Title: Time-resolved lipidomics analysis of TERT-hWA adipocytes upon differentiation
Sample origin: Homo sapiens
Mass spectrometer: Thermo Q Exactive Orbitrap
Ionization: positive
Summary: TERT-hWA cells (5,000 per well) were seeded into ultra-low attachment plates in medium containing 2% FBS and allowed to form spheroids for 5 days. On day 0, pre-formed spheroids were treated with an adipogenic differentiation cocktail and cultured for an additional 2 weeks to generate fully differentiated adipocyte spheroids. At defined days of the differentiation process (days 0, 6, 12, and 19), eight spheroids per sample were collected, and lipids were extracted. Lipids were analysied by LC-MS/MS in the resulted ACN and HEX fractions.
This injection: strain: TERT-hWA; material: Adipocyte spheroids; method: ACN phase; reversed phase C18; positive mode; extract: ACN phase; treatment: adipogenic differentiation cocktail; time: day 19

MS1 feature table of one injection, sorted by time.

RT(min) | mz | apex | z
12.97 | 815.6365 | 7.1e4 | -
12.97 | 300.2538 | 4.0e4 | -
12.97 | 332.0058 | 3.9e4 | -
13.02 | 488.5046 | 7.3e4 | -
13.06 | 455.3142 | 3.8e4 | -
13.06 | 344.2070 | 3.6e4 | -
13.06 | 260.1941 | 3.6e4 | -
13.11 | 548.4606 | 1.0e5 | -
13.11 | 548.5489 | 9.4e4 | -
13.11 | 590.5524 | 9.4e4 | -
13.11 | 548.4705 | 8.5e4 | -
13.11 | 944.7393 | 8.4e4 | -
13.11 | 562.8183 | 6.1e4 | -
13.11 | 366.2643 | 4.5e4 | -
13.11 | 326.2543 | 4.0e4 | -
13.11 | 320.2435 | 3.9e4 | -
13.15 | 759.6387 | 1.4e5 | 1
13.15 | 419.3524 | 1.3e5 | -
13.15 | 492.4422 | 5.6e4 | -
13.15 | 630.8058 | 5.0e4 | -
13.15 | 393.2878 | 4.8e4 | -
13.15 | 285.2428 | 4.2e4 | -
13.15 | 342.3007 | 4.2e4 | -
13.15 | 415.1860 | 4.1e4 | -
13.15 | 265.1800 | 3.8e4 | -
13.20 | 943.7371 | 8.1e4 | -
13.20 | 494.8304 | 6.3e4 | -
13.20 | 468.8909 | 5.5e4 | -
13.20 | 399.2506 | 4.4e4 | -
13.24 | 786.2536 | 1.1e5 | -
13.24 | 754.5766 | 6.7e4 | -
13.24 | 407.2830 | 3.7e4 | -
13.24 | 316.2485 | 3.7e4 | -
13.29 | 328.3213 | 4.9e4 | -
13.29 | 311.1845 | 3.7e4 | -
13.33 | 352.2337 | 5.1e4 | -
13.33 | 431.2380 | 4.9e4 | -
13.33 | 271.2271 | 4.0e4 | -
13.38 | 799.6702 | 1.0e5 | 1
13.38 | 756.5910 | 7.4e4 | -
13.38 | 626.2145 | 4.5e4 | -
13.42 | 330.1703 | 4.4e4 | -
13.47 | 659.5009 | 6.9e4 | -
13.47 | 294.2642 | 4.0e4 | -
13.51 | 652.6727 | 1.3e5 | 1
13.51 | 638.6570 | 1.2e5 | 1
13.51 | 596.6099 | 1.0e5 | -
13.51 | 624.6416 | 6.5e4 | -
13.51 | 776.8065 | 3.9e4 | -
13.51 | 286.2744 | 3.9e4 | -
13.55 | 274.1714 | 3.6e4 | -
13.60 | 818.1897 | 2.0e5 | 1
13.60 | 633.4865 | 1.0e5 | -
13.60 | 420.9687 | 3.2e4 | -
13.64 | 752.5575 | 8.2e4 | -
13.64 | 698.7924 | 3.8e4 | -
13.69 | 420.2604 | 4.2e4 | -
13.69 | 468.8157 | 4.2e4 | -
13.69 | 338.2691 | 3.7e4 | -
13.73 | 326.2690 | 4.4e4 | -
13.73 | 309.2839 | 4.4e4 | -
13.73 | 260.1941 | 3.8e4 | -
13.78 | 276.8788 | 4.1e4 | -
13.82 | 1032.7737 | 3.7e4 | -
13.82 | 582.8635 | 3.7e4 | -
13.87 | 536.8035 | 4.9e4 | -
13.91 | 830.8086 | 4.4e4 | -
13.91 | 381.1890 | 4.3e4 | -
13.91 | 283.1756 | 4.1e4 | -
13.95 | 772.6219 | 7.9e4 | -
13.95 | 708.8208 | 5.1e4 | -
13.95 | 273.1390 | 3.6e4 | -
14.00 | 350.2178 | 5.0e4 | -
14.00 | 332.0059 | 4.0e4 | -
14.04 | 685.5383 | 1.8e5 | 1
14.04 | 278.1317 | 3.7e4 | -
14.09 | 832.6652 | 1.2e5 | -
14.09 | 810.6831 | 1.1e5 | -
14.13 | 797.6280 | 8.4e4 | 1
14.13 | 792.6723 | 7.1e4 | -
14.13 | 299.2583 | 4.1e4 | -
14.13 | 295.9428 | 3.7e4 | -
14.13 | 341.1945 | 3.5e4 | -
14.18 | 352.9835 | 4.2e4 | -
14.22 | 835.6676 | 1.3e5 | 1
14.22 | 462.1473 | 6.1e4 | -
14.22 | 400.8281 | 4.7e4 | -
14.22 | 283.1904 | 4.6e4 | -
14.22 | 390.2491 | 4.2e4 | -
14.22 | 480.1584 | 3.9e4 | -
14.27 | 402.8250 | 3.9e4 | -
14.27 | 296.2436 | 3.7e4 | -
14.31 | 470.8126 | 4.0e4 | -
14.36 | 455.3141 | 5.2e4 | -
14.36 | 415.1856 | 3.7e4 | -
14.40 | 431.2384 | 5.1e4 | -
14.45 | 820.7789 | 5.0e4 | -
14.45 | 845.8008 | 4.5e4 | -
14.45 | 278.1317 | 4.1e4 | -
14.45 | 326.2543 | 3.9e4 | -
14.45 | 273.1390 | 3.7e4 | -
14.49 | 702.4137 | 5.5e4 | -
14.49 | 286.2745 | 3.9e4 | -
14.49 | 555.1776 | 3.7e4 | -
14.54 | 806.6496 | 9.4e4 | -
14.54 | 784.6685 | 9.0e4 | -
14.54 | 409.2723 | 5.3e4 | -
14.54 | 258.2068 | 4.3e4 | -
14.54 | 373.0701 | 3.7e4 | -
14.54 | 383.1690 | 3.6e4 | -
14.58 | 299.2585 | 4.2e4 | -
14.58 | 277.1779 | 3.9e4 | -
14.58 | 312.2528 | 3.8e4 | -
14.62 | 513.3718 | 4.5e4 | -
14.62 | 330.1701 | 4.4e4 | -
14.62 | 284.1862 | 4.2e4 | -
14.67 | 304.2123 | 4.7e4 | -
14.67 | 816.6504 | 4.0e4 | -
14.67 | 427.2462 | 3.9e4 | -
14.72 | 809.6511 | 4.6e4 | -
14.72 | 381.3413 | 4.6e4 | -
14.76 | 255.1211 | 4.5e4 | -
14.76 | 310.2009 | 3.7e4 | -
14.76 | 408.3111 | 3.6e4 | -
14.80 | 446.8885 | 8.7e4 | -
14.80 | 375.2143 | 4.6e4 | -
14.80 | 582.8633 | 4.4e4 | -
14.80 | 336.2385 | 4.2e4 | -
14.80 | 342.3005 | 3.9e4 | -
14.80 | 399.2003 | 3.8e4 | -
14.85 | 841.6895 | 5.2e4 | -
14.85 | 803.5445 | 4.1e4 | -
14.94 | 271.0332 | 7.4e4 | -
14.98 | 800.3061 | 8.7e4 | -
14.98 | 801.3066 | 7.5e4 | -
14.98 | 480.1583 | 3.8e4 | -
14.98 | 276.1195 | 3.8e4 | -
14.98 | 429.3195 | 3.7e4 | -
15.03 | 645.5437 | 7.9e4 | -
15.03 | 320.2435 | 4.1e4 | -
15.03 | 820.7793 | 3.9e4 | -
15.07 | 694.7196 | 7.3e4 | -
15.07 | 322.2956 | 3.7e4 | -
15.12 | 631.5548 | 6.4e4 | -
15.12 | 708.6151 | 4.8e4 | -
15.12 | 258.2068 | 4.7e4 | -
15.16 | 311.1845 | 5.1e4 | -
15.16 | 432.9191 | 3.7e4 | -
15.21 | 619.5283 | 7.6e4 | -
15.21 | 538.8008 | 3.6e4 | -
15.29 | 310.2010 | 3.8e4 | -
15.34 | 420.2602 | 5.3e4 | -
15.38 | 802.6896 | 4.7e4 | -
15.38 | 604.7908 | 3.6e4 | -
15.47 | 710.6305 | 1.8e5 | 1
15.47 | 803.5448 | 3.7e4 | -
15.52 | 468.8158 | 3.9e4 | -
15.52 | 761.8242 | 3.4e4 | -
15.56 | 801.6863 | 9.1e4 | -
15.56 | 635.8801 | 4.7e4 | -
15.56 | 277.1782 | 3.7e4 | -
15.61 | 820.7792 | 4.6e4 | -
15.61 | 536.8790 | 3.9e4 | -
15.65 | 677.5129 | 9.4e4 | -
15.65 | 845.8003 | 4.7e4 | -
15.65 | 888.7674 | 4.0e4 | -
15.65 | 538.8006 | 3.8e4 | -
15.65 | 373.1398 | 3.7e4 | -
15.69 | 672.5266 | 4.3e4 | -
15.69 | 330.1702 | 4.3e4 | -
15.69 | 309.2839 | 4.1e4 | -
15.69 | 353.1576 | 3.9e4 | -
15.74 | 267.2687 | 3.6e4 | -
15.78 | 834.6810 | 1.9e5 | 1
15.78 | 812.6992 | 1.5e5 | -
15.78 | 495.8344 | 3.7e4 | -
15.83 | 562.5208 | 4.2e4 | -
15.83 | 536.8037 | 4.2e4 | -
15.83 | 341.1946 | 3.8e4 | -
15.87 | 322.2228 | 5.0e4 | -
15.87 | 366.2643 | 4.8e4 | -
15.87 | 276.1810 | 4.3e4 | -
15.87 | 421.8893 | 3.6e4 | -
15.91 | 295.9429 | 4.5e4 | -
16.00 | 869.7212 | 6.9e4 | -
16.00 | 547.4728 | 5.0e4 | -
16.00 | 305.2523 | 4.8e4 | -
16.00 | 260.1941 | 4.6e4 | -
16.09 | 843.7054 | 1.0e5 | -
16.09 | 480.1587 | 4.2e4 | -
16.09 | 393.2880 | 4.1e4 | -
16.14 | 278.1317 | 4.2e4 | -
16.18 | 462.1473 | 6.7e4 | -
16.18 | 326.2543 | 4.5e4 | -
16.18 | 688.2010 | 4.0e4 | -
16.23 | 286.2745 | 4.4e4 | -
16.23 | 427.2463 | 4.3e4 | -
16.31 | 980.2798 | 1.9e5 | 1
16.31 | 479.3941 | 5.2e4 | -
16.31 | 328.3214 | 4.1e4 | -
16.31 | 265.1050 | 3.9e4 | -
16.31 | 562.8181 | 3.5e4 | -
16.31 | 448.3507 | 3.4e4 | -
16.36 | 837.6829 | 6.0e4 | -
16.36 | 293.2100 | 4.5e4 | -
16.40 | 582.8634 | 4.2e4 | -
16.40 | 399.2001 | 3.7e4 | -
16.45 | 536.8037 | 3.7e4 | -
16.49 | 731.5605 | 5.7e4 | -
16.49 | 604.7905 | 3.8e4 | -
16.54 | 329.1944 | 4.4e4 | -
16.54 | 351.1783 | 4.0e4 | -
16.58 | 736.6462 | 1.0e5 | -
16.58 | 741.6015 | 8.9e4 | -
16.58 | 647.5593 | 7.1e4 | -
16.58 | 327.3819 | 4.2e4 | -
16.58 | 285.1693 | 3.9e4 | -
16.58 | 427.8471 | 3.7e4 | -
16.63 | 400.9035 | 5.5e4 | -
16.63 | 1032.7738 | 5.0e4 | -
16.63 | 319.2846 | 4.4e4 | -
16.67 | 536.8788 | 4.2e4 | -
16.71 | 684.6149 | 1.0e5 | -
16.71 | 689.5698 | 8.0e4 | -
16.71 | 479.3940 | 4.2e4 | -
16.71 | 567.5741 | 3.4e4 | -
16.76 | 300.1138 | 4.6e4 | -
16.76 | 703.8671 | 4.4e4 | -
16.76 | 480.1585 | 3.9e4 | -
16.76 | 330.2642 | 3.8e4 | -
16.81 | 954.7568 | 4.1e4 | -
16.81 | 273.1391 | 4.0e4 | -
16.85 | 352.1032 | 6.8e4 | -
16.85 | 888.7670 | 3.8e4 | -
16.89 | 555.1774 | 4.5e4 | -
16.89 | 420.2602 | 4.4e4 | -
16.89 | 283.1755 | 4.4e4 | -
16.89 | 279.1803 | 4.0e4 | -
16.94 | 920.3127 | 1.1e5 | -
16.94 | 922.3123 | 8.2e4 | -
16.94 | 353.1573 | 4.6e4 | -
16.94 | 289.1415 | 4.2e4 | -
16.94 | 855.8298 | 3.9e4 | -
16.94 | 336.2384 | 3.6e4 | -
16.98 | 448.2915 | 4.6e4 | -
17.03 | 693.8374 | 4.2e4 | -
17.03 | 389.3465 | 4.1e4 | -
17.03 | 276.1194 | 3.7e4 | -
17.07 | 278.1317 | 4.8e4 | -
17.07 | 672.5268 | 4.0e4 | -
17.12 | 268.1547 | 6.4e4 | -
17.16 | 1055.2997 | 1.4e5 | 1
17.16 | 1054.2986 | 1.2e5 | -
17.16 | 871.7366 | 6.0e4 | -
17.16 | 866.7821 | 4.5e4 | -
17.20 | 470.8128 | 5.1e4 | -
17.20 | 381.3414 | 4.6e4 | -
17.20 | 279.1210 | 4.4e4 | -
17.20 | 628.1944 | 4.1e4 | -
17.25 | 427.8473 | 4.1e4 | -
17.25 | 368.2925 | 3.9e4 | -
17.25 | 308.2073 | 3.9e4 | -
17.29 | 795.6483 | 1.7e5 | 1
17.29 | 811.6225 | 6.4e4 | -
17.29 | 393.2883 | 5.6e4 | -
17.29 | 346.0322 | 5.1e4 | -
17.29 | 604.7907 | 4.3e4 | -
17.29 | 406.3295 | 3.9e4 | -
17.29 | 421.8892 | 3.6e4 | -
17.34 | 572.8485 | 3.9e4 | -
17.34 | 688.2011 | 3.5e4 | -
17.38 | 803.5445 | 5.1e4 | -
17.38 | 555.1774 | 4.0e4 | -
17.43 | 426.8422 | 4.3e4 | -
17.43 | 439.8723 | 3.8e4 | -
17.47 | 769.6328 | 1.4e5 | 1
17.47 | 764.6775 | 1.4e5 | 1
17.47 | 344.0351 | 4.8e4 | -
17.47 | 286.1653 | 4.0e4 | -
17.47 | 556.9443 | 3.7e4 | -
17.51 | 743.6172 | 1.0e5 | -
17.51 | 738.6621 | 9.9e4 | -
17.51 | 318.1188 | 4.2e4 | -
17.56 | 455.3142 | 5.9e4 | -
17.56 | 300.2539 | 4.6e4 | -
17.56 | 258.2068 | 4.5e4 | -
17.56 | 289.1778 | 3.9e4 | -
17.60 | 252.2173 | 5.3e4 | -
17.60 | 693.8362 | 4.3e4 | -
17.60 | 309.2838 | 4.3e4 | -
17.60 | 341.2669 | 4.2e4 | -
17.60 | 322.2956 | 4.0e4 | -
17.65 | 289.1414 | 4.8e4 | -
17.65 | 319.2846 | 3.7e4 | -
17.69 | 582.8635 | 4.6e4 | -
17.69 | 351.1782 | 3.6e4 | -
17.74 | 337.1625 | 4.7e4 | -
17.74 | 353.1576 | 4.4e4 | -
17.78 | 264.9287 | 8.5e4 | -
17.78 | 304.2124 | 4.7e4 | -
17.78 | 606.7880 | 3.9e4 | -
17.87 | 495.8347 | 4.7e4 | -
17.87 | 330.2642 | 4.3e4 | -
17.87 | 288.2255 | 3.7e4 | -
17.91 | 1128.3188 | 1.1e5 | 1
17.91 | 278.1317 | 4.7e4 | -
17.91 | 601.4724 | 3.9e4 | -
17.91 | 307.3042 | 3.8e4 | -
17.96 | 301.1629 | 4.1e4 | -
17.96 | 631.8098 | 3.3e4 | -
18.00 | 381.3413 | 3.9e4 | -
18.00 | 341.0937 | 3.5e4 | -
18.05 | 427.2463 | 5.5e4 | -
18.05 | 536.8786 | 4.6e4 | -
18.05 | 489.8769 | 4.4e4 | -
18.05 | 379.2532 | 4.2e4 | -
18.05 | 289.1776 | 4.0e4 | -
18.09 | 479.3941 | 4.9e4 | -
18.09 | 322.2957 | 4.8e4 | -
18.09 | 327.3820 | 4.4e4 | -
18.09 | 315.1499 | 4.4e4 | -
18.13 | 538.1644 | 5.6e4 | -
18.13 | 321.2057 | 4.8e4 | -
18.13 | 318.2280 | 4.2e4 | -
18.13 | 441.2108 | 4.2e4 | -
18.18 | 272.9415 | 5.4e4 | -
18.22 | 291.1935 | 4.8e4 | -
18.22 | 326.2543 | 4.4e4 | -
18.22 | 357.2041 | 4.1e4 | -
18.22 | 563.8223 | 3.8e4 | -
18.27 | 427.8472 | 4.4e4 | -
18.27 | 321.2408 | 4.3e4 | -
18.27 | 625.8507 | 4.3e4 | -
18.31 | 468.8158 | 4.3e4 | -
18.36 | 839.6540 | 1.9e5 | 1
18.36 | 393.2882 | 5.1e4 | -
18.36 | 420.2602 | 4.7e4 | -
18.36 | 300.2539 | 4.2e4 | -
18.36 | 341.1944 | 4.2e4 | -
18.36 | 544.8928 | 3.9e4 | -
18.36 | 346.0323 | 3.8e4 | -
18.40 | 295.9428 | 4.6e4 | -
18.40 | 606.7878 | 4.3e4 | -
18.40 | 273.1391 | 4.1e4 | -
18.44 | 344.1859 | 4.9e4 | -
18.44 | 274.1888 | 4.1e4 | -
18.49 | 295.1901 | 4.2e4 | -
18.49 | 1042.8028 | 4.1e4 | -
18.49 | 300.1138 | 4.0e4 | -
18.49 | 355.1734 | 3.9e4 | -
18.49 | 289.1776 | 3.7e4 | -
18.53 | 896.7987 | 1.1e5 | -
18.53 | 538.8006 | 4.0e4 | -
18.53 | 439.8725 | 4.0e4 | -
18.57 | 582.8636 | 4.1e4 | -
18.57 | 845.8008 | 3.9e4 | -
18.66 | 562.5208 | 4.4e4 | -
18.66 | 855.8293 | 4.1e4 | -
18.71 | 438.3493 | 4.9e4 | -
18.71 | 693.8372 | 4.3e4 | -
18.71 | 321.2406 | 4.2e4 | -
18.75 | 311.2206 | 4.9e4 | -
18.75 | 504.8609 | 4.2e4 | -
18.80 | 614.8196 | 1.4e5 | -
18.84 | 954.7565 | 4.9e4 | -
18.84 | 329.1945 | 4.7e4 | -
18.84 | 672.5268 | 4.2e4 | -
18.89 | 421.8891 | 4.7e4 | -
18.89 | 803.5447 | 4.3e4 | -
18.93 | 974.8151 | 6.5e4 | -
18.93 | 276.8788 | 4.9e4 | -
18.93 | 628.1945 | 3.8e4 | -
18.97 | 828.8109 | 1.6e5 | -
18.97 | 399.1786 | 6.7e4 | -
18.97 | 384.3480 | 4.5e4 | -
19.02 | 886.7691 | 6.3e4 | -
19.02 | 301.1634 | 4.4e4 | -
19.02 | 399.2003 | 4.3e4 | -
19.02 | 322.2229 | 4.2e4 | -
19.02 | 341.2669 | 4.1e4 | -
19.02 | 298.2460 | 3.7e4 | -
19.06 | 353.1575 | 5.2e4 | -
19.06 | 833.2427 | 4.9e4 | -
19.06 | 252.2173 | 4.2e4 | -
19.06 | 351.1783 | 4.1e4 | -
19.11 | 291.1571 | 4.3e4 | -
19.15 | 381.3415 | 4.6e4 | -
19.15 | 353.1943 | 4.0e4 | -
19.20 | 635.8803 | 5.7e4 | -
19.20 | 285.1693 | 5.0e4 | -
19.20 | 286.2745 | 4.7e4 | -
19.20 | 420.2601 | 4.6e4 | -
19.20 | 315.1499 | 4.3e4 | -
19.20 | 560.4240 | 4.0e4 | -
19.24 | 402.3584 | 5.8e4 | -
19.24 | 541.4513 | 5.4e4 | -
19.24 | 606.7884 | 4.4e4 | -
19.24 | 688.5217 | 4.3e4 | -
19.24 | 407.2799 | 4.1e4 | -
19.28 | 378.9009 | 9.0e4 | -
